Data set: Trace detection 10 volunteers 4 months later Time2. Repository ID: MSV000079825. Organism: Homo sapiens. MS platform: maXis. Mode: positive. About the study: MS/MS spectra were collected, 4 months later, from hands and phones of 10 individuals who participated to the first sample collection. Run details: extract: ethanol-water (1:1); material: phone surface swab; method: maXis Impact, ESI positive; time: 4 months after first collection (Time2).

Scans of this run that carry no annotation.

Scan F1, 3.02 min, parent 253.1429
strong (>30%): 253.141
medium (5-30%): 76.911 122.104 123.047 125.053 135.077 137.020 137.094 165.094 182.005 199.075 207.098 211.099 213.107 214.067 219.087 222.063 222.093 232.112 233.123 234.115 235.127
weak (<5%): 125.098 131.974 149.105 153.948 168.126 179.088 207.069 209.131 219.140 235.093 237.148 241.001 241.078

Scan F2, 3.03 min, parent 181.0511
strong (>30%): 181.048
medium (5-30%): 86.063 97.969 100.974 107.020 107.067 113.961 121.110 124.051 125.058 141.958 143.938 153.058 154.059 160.080
weak (<5%): 143.122

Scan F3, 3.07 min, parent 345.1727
strong (>30%): 95.087 100.055 121.101 122.067 127.053 134.074 137.060 162.101 163.077 164.082 171.083 181.047 182.059 183.070 185.116 195.102 197.050 203.096 215.134 221.118 222.078 235.124 259.097 261.074 279.073 283.187 289.052 289.106 294.979 295.115 295.125 301.095 319.104 322.100 327.164 328.194

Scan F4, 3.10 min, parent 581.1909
strong (>30%): 265.034 273.079 274.083 315.094 321.141 323.140 351.175 419.139 435.126
medium (5-30%): 85.030 129.055 159.084 237.170 245.053 246.066 251.097 255.044 255.127 260.043 289.096 297.679 308.174 316.075 321.166 322.161 322.190 339.136 349.145 357.089 383.121 401.121 420.132 435.189 494.183 551.261 579.216

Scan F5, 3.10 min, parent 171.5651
strong (>30%): 131.003 160.057 169.062
medium (5-30%): 97.028 97.102 107.086 109.068 111.075 113.097 113.937 116.030 117.069 118.020 124.167 124.964 125.031 125.091 125.987 130.006 131.043 134.040 143.067 145.067 149.010 153.087 153.124 155.069 155.106 155.133 160.098 160.143 169.789
weak (<5%): 154.195

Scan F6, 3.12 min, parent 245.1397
strong (>30%): 95.066 102.065 125.097 171.098 199.114 227.132 227.953 245.141
medium (5-30%): 83.086 85.039 87.083 93.068 96.046 97.098 109.104 120.078 124.993 135.082 137.096 138.072 143.110 151.116 152.119 153.068 158.991 175.028 175.107 181.085 189.112 191.111 209.116 216.054 223.081 226.106 229.217 231.055

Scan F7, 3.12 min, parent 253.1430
strong (>30%): 253.142
medium (5-30%): 97.069 113.072 125.017 125.060 125.133 149.049 150.059 161.041 167.104 169.082 175.110 176.117 178.047 178.074 179.037 186.215 191.064 192.117 193.072 195.002 207.101 209.059 209.151 211.978 217.164 218.116 220.092 225.042 234.159 235.130 237.154 243.023
weak (<5%): 100.035 133.097 188.148

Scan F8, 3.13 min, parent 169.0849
strong (>30%): 77.985 169.082
medium (5-30%): 91.052 95.087 97.028 108.091 123.087 126.095 130.009 141.049 151.072

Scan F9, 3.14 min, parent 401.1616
strong (>30%): 107.051 109.064 125.062 147.051 167.068 190.993 192.045 217.082 219.086 219.142 226.067 235.133 237.027 247.090 248.081 254.088 271.095 281.093 295.988 300.098 305.083 306.113 309.076 310.082 320.111 327.657 332.117 357.076 363.148 365.158 368.150 383.150 384.141 384.234 399.227 401.157

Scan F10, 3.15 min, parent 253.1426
strong (>30%): 253.140
medium (5-30%): 85.102 119.088 129.087 143.179 151.023 152.119 157.018 159.112 161.106 163.062 168.051 169.012 173.098 178.080 195.093 199.016 219.107 232.100 234.112 234.182 235.127 237.118 237.157 243.051 245.068
weak (<5%): 139.996 190.885

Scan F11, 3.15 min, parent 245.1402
strong (>30%): 93.072 97.100 103.079 111.081 121.031 137.103 149.022 151.111 154.086 157.030 158.992 163.113 165.092 171.070 171.106 179.080 179.114 184.049 184.143 193.083 194.083 197.139 198.179 199.111 201.217 202.055 205.078 209.110 210.154 215.092 224.066 224.102 227.131 227.157 237.081 245.136

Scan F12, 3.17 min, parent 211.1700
strong (>30%): 86.070 105.032 109.103 125.986 128.046 133.104 135.116 136.122 147.012 149.066 153.095 155.045 164.040 167.068 193.155 203.976 211.169
medium (5-30%): 84.966 85.067 92.019 92.055 95.085 96.989 119.081 125.060 136.036 136.052 146.027 150.069 153.127 165.097 177.098 178.057 183.032 192.067 193.119

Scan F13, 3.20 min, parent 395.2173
strong (>30%): 104.110 124.073 133.081 139.077 144.079 149.105 153.087 163.073 166.088 167.074 179.101 185.087 189.121 197.080 205.085 209.082 211.092 211.124 219.066 222.134 222.155 232.135 233.138 239.120 276.161 282.197 283.070 290.142 293.129 299.133 301.133 307.203 336.239 351.208 374.127 379.206

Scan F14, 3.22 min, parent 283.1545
strong (>30%): 83.085 85.102 99.113 108.052 109.066 139.044 139.075 145.098 149.127 169.017 173.140 181.126 188.116 197.047 199.094 201.144 207.098 212.001 213.104 215.087 224.138 229.161 237.139 247.133 247.254 249.148 251.715 261.045 261.251 263.076 263.110 265.137 265.174 267.161 276.125 279.046

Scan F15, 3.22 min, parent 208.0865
strong (>30%): 125.096 153.050 165.025 170.872 171.100 182.086 189.109 191.068 192.094 192.152 196.056 203.096 208.089
medium (5-30%): 97.100 99.046 99.113 103.008 109.097 117.072 121.105 126.108 127.100 137.129 159.049 163.113 175.041 176.051 176.078 181.083 190.122 191.142 194.061

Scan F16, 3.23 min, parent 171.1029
strong (>30%): 97.102 125.098 171.102
medium (5-30%): 80.058 82.072 83.084 85.061 91.055 93.066 97.024 98.105 99.048 101.026 101.096 107.087 108.091 110.942 112.005 126.095 130.014 135.079 143.113 150.056 153.092 163.078 168.063
weak (<5%): 127.145 165.217

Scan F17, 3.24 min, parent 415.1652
strong (>30%): 123.082 133.085 162.095 167.069 177.110 210.113 221.138 223.138 225.158 227.060 243.995 245.071 258.072 260.094 263.079 319.187 320.135 363.181 395.682 396.188 396.232 413.223 413.272 415.168
medium (5-30%): 161.056 166.093 188.107 191.116 199.131 211.092 228.064 355.153 381.189 384.070 396.696 413.171

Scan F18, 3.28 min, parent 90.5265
strong (>30%): 79.015 88.022 90.528

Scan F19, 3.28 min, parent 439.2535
strong (>30%): 89.058 89.074 133.084 134.082 139.054 144.077 166.087 172.068 177.116 178.122 188.108 210.116 217.196 219.122 221.141 226.094 231.080 232.141 236.153 237.105 243.128 280.085 287.140 296.202 304.902 307.096 310.106 313.169 323.151 324.148 359.178 405.240 410.219 421.150 424.272 437.243

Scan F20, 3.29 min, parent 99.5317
strong (>30%): 87.007 88.022 90.970 97.012
medium (5-30%): 82.114

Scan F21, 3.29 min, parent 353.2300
strong (>30%): 335.217 351.209 353.230
medium (5-30%): 91.055 99.050 107.051 124.997 139.070 153.098 167.069 190.136 209.125 227.145 235.093 237.109 249.148 251.131 253.068 257.188 258.083 267.156 268.092 287.987 291.055 295.150 301.105 309.097 310.744 319.143 319.256 325.093 328.100 329.186 334.166 337.167 351.183

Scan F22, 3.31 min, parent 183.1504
strong (>30%): 156.137 159.969 183.150
medium (5-30%): 97.972 99.042 103.887 109.070 111.974 113.960 123.044 123.085 125.057 127.977 128.109 129.026 132.054 136.042 137.050 137.099 139.051 141.960 145.076 151.065 153.063 154.059 157.142 159.001 160.067 161.964 162.065 165.089 167.036 167.102 178.989 179.986 181.099

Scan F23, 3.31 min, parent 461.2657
strong (>30%): 89.059 133.086 134.089 144.078 166.090 177.113 188.103 210.120 232.135 254.140 276.151 439.113 461.261
medium (5-30%): 87.042 102.065 120.078 123.082 126.164 177.059 181.052 194.058 197.010 208.147 221.137 232.112 252.097 266.095 283.174 299.085 305.158 331.077 332.168 369.717 419.086 442.262 450.783

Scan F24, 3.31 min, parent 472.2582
strong (>30%): 472.255
medium (5-30%): 89.061 133.087 146.097 168.110 199.117 243.147 263.125 461.265 461.756 469.241 470.213 470.278
weak (<5%): 103.095 116.075 123.045 134.093 155.102 156.101 161.109 164.111 176.099 177.114 178.120 184.073 215.098 221.156 264.066 264.129 265.177 271.115 453.258 462.263 466.183 469.315 469.758

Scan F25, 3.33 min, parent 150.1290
strong (>30%): 150.128
medium (5-30%): 135.107
weak (<5%): 105.033 108.958 118.966 121.959 127.008 128.017 132.002 133.067 133.104 134.100 134.998 138.962 147.102

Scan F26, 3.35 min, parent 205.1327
strong (>30%): 205.131
medium (5-30%): 105.032 116.060 119.008 145.924 149.105 152.043 158.004 163.948 178.124 184.065 186.047 187.134 188.113 193.083 197.039
weak (<5%): 145.957

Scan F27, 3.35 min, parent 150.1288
strong (>30%): 150.128
medium (5-30%): 105.035
weak (<5%): 84.964 95.044 99.046 106.034 109.980 111.020 120.089 122.016 127.992 131.954 132.009 135.108

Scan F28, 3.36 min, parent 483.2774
strong (>30%): 89.059 102.071 127.080 133.084 143.072 144.076 145.091 160.990 166.096 177.115 188.099 210.117 228.019 232.125 233.132 254.141 265.163 273.150 276.157 277.154 335.171 369.201 372.094 472.785 481.239 481.277 483.280
medium (5-30%): 161.111 164.106 215.093 255.057 275.098 307.092 424.166 457.186 481.754

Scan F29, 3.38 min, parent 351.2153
strong (>30%): 351.215
medium (5-30%): 95.048 95.086 149.063 159.115 161.091 167.066 171.117 189.041 209.074 216.034 221.915 231.086 233.111 239.123 240.106 245.121 250.057 251.156 255.172 262.120 263.026 267.099 270.025 287.035 307.099 312.131 332.172 332.970 333.170 333.199 334.203 341.114 343.084 348.115 349.193

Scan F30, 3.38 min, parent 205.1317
strong (>30%): 141.096 175.087 178.123 205.132
medium (5-30%): 91.055 114.060 128.956 137.967 164.060 165.087 173.085 174.019 174.069 178.176 182.089 184.071 184.095 185.103 187.113 189.124 195.030 197.069 201.082

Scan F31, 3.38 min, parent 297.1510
strong (>30%): 191.086 211.084 234.112 237.098 267.090 281.162 297.152
medium (5-30%): 107.050 109.028 111.081 123.085 130.031 131.052 133.070 134.065 149.098 156.968 163.149 175.110 177.093 183.081 199.081 202.108 210.064 211.011 213.093 219.085 221.097 227.115 251.139 252.148 256.120 279.138 280.136 284.774 287.133

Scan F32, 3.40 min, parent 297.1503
strong (>30%): 93.069 95.085 107.053 114.092 123.080 123.127 127.074 130.052 133.068 135.086 155.108 164.065 177.133 178.099 179.107 191.111 200.076 209.111 211.078 215.049 220.080 220.184 223.071 223.174 224.102 225.089 237.086 239.227 240.072 247.076 248.106 257.243 267.087 277.072 295.154 297.150

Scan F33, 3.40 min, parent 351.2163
strong (>30%): 351.214
medium (5-30%): 105.075 124.082 133.102 161.026 167.074 168.141 181.084 184.100 185.036 211.101 218.101 228.181 249.145 267.021 289.113 289.170 291.218 293.136 293.174 297.164 307.155 309.223 313.166 324.157 328.075 328.133 331.063 332.078 333.097 335.175 341.102 347.351 349.139 349.153 349.193

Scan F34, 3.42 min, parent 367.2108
strong (>30%): 251.126 365.192 367.211
medium (5-30%): 93.070 99.048 125.095 149.059 151.048 156.034 158.107 166.085 167.077 183.124 185.090 191.064 205.081 209.115 213.127 216.110 223.102 231.164 233.117 252.135 262.162 269.106 271.105 288.142 293.128 307.145 309.169 319.114 333.166 347.113 348.970 357.682 365.160

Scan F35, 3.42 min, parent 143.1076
strong (>30%): 97.102 125.097 143.109
medium (5-30%): 79.053 79.066 83.023 83.085 97.986 98.101 101.100 107.082 108.087 112.993 116.973 118.962 119.001 122.016 122.899 124.080 125.055 125.120 126.114 128.033

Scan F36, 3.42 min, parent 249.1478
strong (>30%): 249.144
medium (5-30%): 80.049 167.036 167.069 176.101 182.021 191.072 206.091 216.104 219.016 220.116 231.067 231.104 231.131 233.190 241.078 243.091 246.882 247.057
weak (<5%): 204.087

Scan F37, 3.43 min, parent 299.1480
strong (>30%): 299.147
medium (5-30%): 83.087 99.046 100.970 107.047 121.100 133.099 135.084 143.041 151.080 165.089 181.064 185.079 187.028 195.074 199.103 199.145 209.117 215.064 220.086 225.110 236.084 241.155 241.177 253.109 263.094 265.144 276.122 280.158 281.172 282.147 283.169 286.078 297.144 297.171 297.267

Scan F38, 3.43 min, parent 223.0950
strong (>30%): 131.949 149.017 149.093 162.087 164.078 176.985 179.088 181.086 182.126 183.101 184.076 192.144 194.083 200.093 205.089 217.070 223.095
medium (5-30%): 107.088 113.964 157.969 159.972 172.089 200.969

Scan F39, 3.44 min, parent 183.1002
strong (>30%): 183.099
medium (5-30%): 93.071 95.087 97.969 101.030 109.101 113.962 115.977 117.040 123.036 125.064 127.042 137.060 137.127 140.046 142.062 144.002 147.962 150.046 150.064 151.049 151.079 153.053 155.074 156.142 159.029 159.067 159.972 160.061 165.088 166.106 167.105 173.056 175.025 177.981 178.997

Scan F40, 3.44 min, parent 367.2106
strong (>30%): 251.125 365.193 367.211
medium (5-30%): 80.053 84.086 99.048 111.041 121.099 131.052 139.044 161.104 170.053 171.080 183.100 204.127 206.075 211.092 213.040 223.141 233.105 234.127 251.065 252.132 255.101 265.144 278.136 289.099 291.148 294.252 301.088 307.191 310.109 323.223 333.177 350.250 365.101
